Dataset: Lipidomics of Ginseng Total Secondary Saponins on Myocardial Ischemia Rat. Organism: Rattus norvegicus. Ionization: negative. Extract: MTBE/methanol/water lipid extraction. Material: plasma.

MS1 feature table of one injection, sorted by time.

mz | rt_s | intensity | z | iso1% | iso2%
830.205 | 760 | 6.6e3 | - | - | -
830.929 | 760 | 6.5e3 | 2 | 105 | -
830.955 | 760 | 6.4e3 | 2 | 109 | -
830.161 | 760 | 6.1e3 | 1 | 81 | -
831.837 | 760 | 6.0e3 | - | - | -
830.124 | 760 | 5.7e3 | 1 | 84 | -
830.963 | 760 | 5.5e3 | 2 | 132 | -
831.020 | 760 | 5.4e3 | - | - | -
830.996 | 760 | 5.2e3 | 3 | 79 | -
830.038 | 760 | 4.5e3 | 3 | 237 | -
831.878 | 760 | 4.4e3 | - | - | -
830.105 | 760 | 4.4e3 | - | - | -
829.596 | 760 | 4.0e3 | 3 | 113 | -
831.891 | 760 | 3.1e3 | - | - | -
829.735 | 760 | 3.0e3 | 3 | 157 | -
828.903 | 760 | 2.8e3 | - | - | -
829.616 | 760 | 2.5e3 | 3 | 154 | -
830.153 | 761 | 6.1e3 | - | - | -
830.023 | 761 | 3.9e3 | 3 | 242 | -
830.089 | 761 | 3.8e3 | - | - | -
829.789 | 761 | 3.7e3 | 3 | 139 | -
914.554 | 762 | 1.1e4 | - | - | -
440.304 | 762 | 6.4e3 | - | - | -
829.905 | 762 | 4.0e3 | 3 | 143 | -
831.999 | 762 | 3.3e3 | - | - | -
857.565 | 764 | 9.9e3 | - | - | -
865.617 | 764 | 6.8e3 | - | - | -
849.591 | 764 | 6.5e3 | - | - | -
842.533 | 764 | 3.4e3 | - | - | -
936.596 | 765 | 9.7e3 | - | - | -
747.567 | 765 | 8.9e3 | - | - | -
949.600 | 765 | 5.7e3 | - | - | -
886.580 | 765 | 4.0e3 | - | - | -
915.602 | 765 | 2.5e3 | - | - | -
906.586 | 766 | 5.6e3 | - | - | -
434.304 | 766 | 5.6e3 | - | - | -
856.683 | 766 | 5.1e3 | - | - | -
852.578 | 766 | 4.9e3 | - | - | -
882.554 | 766 | 3.9e3 | - | - | -
835.605 | 766 | 1.7e3 | - | - | -
906.624 | 767 | 1.3e4 | 1 | 51 | -
815.629 | 767 | 1.1e4 | - | - | -
873.671 | 767 | 1.0e4 | 1 | 33 | -
780.569 | 767 | 6.7e3 | 1 | 45 | -
915.573 | 767 | 5.3e3 | - | - | -
848.572 | 767 | 4.1e3 | 1 | 84 | -
857.652 | 767 | 3.7e3 | - | - | -
856.713 | 767 | 3.3e3 | - | - | -
857.526 | 767 | 2.9e3 | - | - | -
857.541 | 767 | 2.4e3 | - | - | -
683.173 | 768 | 7.9e3 | - | - | -
834.579 | 768 | 7.7e3 | 1 | 50 | -
941.588 | 768 | 5.8e3 | - | - | -
600.391 | 768 | 5.6e3 | - | - | -
768.556 | 768 | 5.5e3 | - | - | -
966.568 | 768 | 5.2e3 | - | - | -
422.805 | 768 | 3.6e3 | - | - | -
914.570 | 768 | 3.5e3 | - | - | -
857.508 | 768 | 1.8e3 | - | - | -
861.599 | 769 | 6.6e3 | - | - | -
874.558 | 769 | 3.2e3 | - | - | -
894.624 | 770 | 6.3e3 | - | - | -
884.599 | 770 | 4.8e3 | - | - | -
870.549 | 770 | 4.7e3 | 1 | 55 | -
844.658 | 770 | 2.5e3 | - | - | -
778.577 | 771 | 1.3e4 | 1 | 36 | -
850.561 | 771 | 8.7e3 | - | - | -
828.557 | 771 | 3.8e3 | - | - | -
891.570 | 772 | 9.7e3 | - | - | -
891.598 | 772 | 9.3e3 | - | - | -
890.552 | 772 | 6.3e3 | - | - | -
870.669 | 772 | 5.5e3 | - | - | -
829.575 | 773 | 3.2e3 | - | - | -
819.617 | 774 | 1.0e4 | - | - | -
820.620 | 774 | 9.7e3 | - | - | -
890.567 | 774 | 9.5e3 | - | - | -
968.584 | 774 | 6.5e3 | - | - | -
832.367 | 774 | 4.2e3 | 3 | 175 | -
750.515 | 774 | 1.9e3 | - | - | -
916.228 | 775 | 1.2e4 | 3 | 99 | -
917.228 | 775 | 1.1e4 | - | - | -
824.575 | 775 | 9.5e3 | - | - | -
894.205 | 775 | 7.8e3 | 1 | 76 | -
842.630 | 775 | 6.0e3 | - | - | -
879.165 | 775 | 5.0e3 | - | - | -
832.388 | 775 | 3.9e3 | 3 | 179 | -
832.349 | 775 | 3.7e3 | - | - | -
429.311 | 776 | 8.7e3 | 2 | 43 | -
855.392 | 776 | 5.0e3 | 2 | 113 | -
830.571 | 776 | 3.8e3 | - | - | -
855.366 | 776 | 3.6e3 | - | - | -
857.472 | 776 | 3.4e3 | - | - | -
855.269 | 776 | 3.0e3 | - | - | -
868.664 | 776 | 3.0e3 | - | - | -
856.701 | 777 | 1.2e4 | - | - | -
856.756 | 777 | 7.6e3 | - | - | -
856.772 | 777 | 6.7e3 | - | - | -
855.884 | 777 | 6.3e3 | - | - | -
855.455 | 777 | 6.0e3 | 3 | 152 | -
856.765 | 777 | 5.9e3 | - | - | -
875.615 | 777 | 5.9e3 | - | - | -
856.792 | 777 | 5.4e3 | - | - | -
855.330 | 777 | 5.2e3 | 2 | 147 | -
855.355 | 777 | 5.1e3 | 2 | 121 | -
855.955 | 777 | 5.0e3 | 2 | 75 | -
855.925 | 777 | 4.9e3 | - | - | -
829.684 | 777 | 4.6e3 | - | - | -
855.403 | 777 | 4.4e3 | 2 | 100 | -
856.844 | 777 | 4.3e3 | - | - | -
855.110 | 777 | 4.2e3 | 3 | 118 | -
856.862 | 777 | 4.1e3 | 3 | 94 | -
855.940 | 777 | 3.9e3 | - | - | -
856.023 | 777 | 3.8e3 | 2 | 95 | -
856.007 | 777 | 3.6e3 | 3 | 88 | -
856.477 | 777 | 3.6e3 | - | - | -
829.726 | 777 | 3.2e3 | - | - | -
856.045 | 777 | 3.1e3 | 3 | 112 | -
855.994 | 777 | 3.0e3 | 2 | 113 | -
855.378 | 777 | 3.0e3 | - | - | -
855.230 | 777 | 2.1e3 | - | - | -
940.640 | 778 | 1.1e4 | - | - | -
728.561 | 778 | 9.4e3 | - | - | -
848.631 | 778 | 8.8e3 | - | - | -
856.826 | 778 | 5.0e3 | - | - | -
858.591 | 778 | 2.3e3 | - | - | -
718.540 | 779 | 6.6e3 | - | - | -
952.628 | 779 | 5.2e3 | - | - | -
983.816 | 780 | 3.9e3 | - | - | -
969.586 | 780 | 3.8e3 | - | - | -
887.603 | 781 | 6.0e3 | - | - | -
764.560 | 781 | 4.8e3 | - | - | -
971.663 | 782 | 6.0e3 | 1 | 64 | -
826.642 | 782 | 4.3e3 | 1 | 61 | -
887.553 | 782 | 3.2e3 | - | - | -
829.587 | 782 | 2.3e3 | - | - | -
924.582 | 782 | 2.0e3 | - | - | -
737.558 | 783 | 1.3e4 | 1 | 37 | -
896.639 | 783 | 8.5e3 | - | - | -
828.554 | 783 | 7.8e3 | 1 | 54 | -
748.569 | 783 | 2.8e3 | - | - | -
791.491 | 783 | 2.7e3 | - | - | -
873.582 | 783 | 2.3e3 | - | - | -
849.670 | 784 | 7.8e3 | 1 | 66 | -
943.674 | 784 | 6.7e3 | - | - | -
847.565 | 784 | 5.4e3 | - | - | -
865.656 | 784 | 3.6e3 | - | - | -
922.653 | 784 | 3.3e3 | - | - | -
725.511 | 784 | 2.1e3 | - | - | -
841.571 | 785 | 4.8e3 | - | - | -
667.141 | 785 | 4.6e3 | - | - | -
953.623 | 785 | 4.3e3 | - | - | -
914.607 | 785 | 3.9e3 | - | - | -
791.601 | 785 | 3.4e3 | - | - | -
757.191 | 785 | 3.0e3 | - | - | -
860.598 | 785 | 2.7e3 | - | - | -
836.534 | 785 | 2.2e3 | 1 | 79 | -
863.612 | 785 | 1.9e3 | - | - | -
888.678 | 786 | 1.1e4 | 1 | 68 | -
936.632 | 786 | 7.8e3 | - | - | -
816.612 | 786 | 7.0e3 | 1 | 53 | -
848.579 | 786 | 4.7e3 | - | - | -
894.549 | 786 | 4.1e3 | - | - | -
843.573 | 786 | 2.7e3 | - | - | -
843.545 | 786 | 1.9e3 | - | - | -
843.559 | 786 | 1.8e3 | - | - | -
910.619 | 786 | 1.2e3 | - | - | -
979.635 | 787 | 1.3e4 | 1 | 53 | -
872.637 | 787 | 9.5e3 | 1 | 72 | -
928.640 | 787 | 7.7e3 | 1 | 56 | -
898.654 | 787 | 5.6e3 | - | - | -
906.636 | 787 | 4.6e3 | - | - | -
887.573 | 787 | 1.4e3 | - | - | -
882.671 | 788 | 8.9e3 | 1 | 54 | -
918.609 | 788 | 4.8e3 | - | - | -
421.835 | 788 | 4.6e3 | - | - | -
969.608 | 788 | 4.5e3 | - | - | -
844.561 | 788 | 4.0e3 | - | - | -
891.590 | 788 | 3.7e3 | - | - | -
792.534 | 788 | 1.8e3 | - | - | -
427.296 | 788 | 1.3e3 | - | - | -
846.563 | 790 | 1.2e4 | - | - | -
806.608 | 790 | 1.0e4 | 1 | 75 | -
600.390 | 790 | 5.0e3 | - | - | -
893.587 | 790 | 4.3e3 | - | - | -
914.551 | 790 | 3.5e3 | - | - | -
877.630 | 791 | 7.9e3 | - | - | -
826.590 | 791 | 5.0e3 | - | - | -
870.547 | 791 | 4.5e3 | - | - | -
850.610 | 791 | 4.3e3 | - | - | -
728.561 | 792 | 1.2e4 | 1 | 43 | -
943.658 | 793 | 9.0e3 | - | - | -
854.572 | 793 | 4.5e3 | - | - | -
857.248 | 793 | 4.2e3 | - | - | -
858.533 | 794 | 1.1e4 | 1 | 35 | -
754.577 | 794 | 1.0e4 | - | - | -
858.788 | 794 | 1.0e4 | - | - | -
858.264 | 794 | 7.0e3 | 3 | 225 | -
857.356 | 794 | 7.0e3 | - | - | -
858.868 | 794 | 6.9e3 | - | - | -
857.975 | 794 | 6.6e3 | 2 | 121 | -
